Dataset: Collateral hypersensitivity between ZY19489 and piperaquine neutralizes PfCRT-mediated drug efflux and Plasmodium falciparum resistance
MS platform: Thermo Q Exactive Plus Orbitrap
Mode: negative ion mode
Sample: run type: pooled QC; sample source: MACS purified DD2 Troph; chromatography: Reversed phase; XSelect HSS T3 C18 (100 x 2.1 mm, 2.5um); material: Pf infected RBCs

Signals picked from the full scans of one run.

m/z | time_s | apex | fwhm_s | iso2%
384.195 | 1180 | 1.5e5 | 7 | -
299.271 | 1180 | 1.1e5 | 6 | -
260.166 | 1180 | 8.8e4 | 7 | -
257.176 | 1181 | 1.5e5 | 5 | -
461.182 | 1181 | 1.2e5 | 3 | -
782.711 | 1181 | 1.1e5 | 6 | -
426.323 | 1181 | 9.2e4 | 6 | -
717.518 | 1181 | 9.2e4 | 3 | -
495.261 | 1181 | 9.0e4 | 3 | -
274.182 | 1181 | 8.2e4 | 3 | -
481.365 | 1181 | 7.4e4 | 6 | -
316.192 | 1181 | 7.0e4 | 15 | -
265.192 | 1181 | 3.1e5 | 17 | -
291.161 | 1181 | 8.9e4 | 3 | -
359.228 | 1181 | 8.9e4 | 34 | -
374.218 | 1181 | 7.8e4 | 10 | -
413.245 | 1181 | 6.8e4 | 3 | -
323.235 | 1182 | 4.4e5 | 7 | -
429.297 | 1182 | 4.4e5 | 7 | -
263.213 | 1182 | 3.9e5 | 5 | -
262.181 | 1182 | 3.2e5 | 10 | -
636.533 | 1182 | 2.9e5 | 6 | -
384.276 | 1182 | 2.5e5 | 6 | -
386.255 | 1182 | 1.9e5 | 26 | -
404.227 | 1182 | 1.9e5 | 5 | -
301.250 | 1182 | 1.8e5 | 9 | -
304.192 | 1182 | 1.6e5 | 9 | -
373.244 | 1182 | 1.2e5 | 10 | -
400.290 | 1182 | 9.1e4 | 9 | -
484.412 | 1182 | 8.9e4 | 5 | -
343.297 | 1182 | 8.7e4 | 8 | -
336.182 | 1182 | 7.1e4 | 10 | -
385.271 | 1182 | 6.6e5 | 14 | -
280.180 | 1182 | 4.3e5 | 5 | -
410.339 | 1182 | 3.3e5 | 5 | -
339.266 | 1182 | 2.3e5 | 7 | -
608.429 | 1182 | 2.0e5 | 4 | -
413.266 | 1182 | 1.7e5 | 42 | -
578.418 | 1182 | 1.6e5 | 9 | -
359.212 | 1182 | 9.7e4 | 4 | -
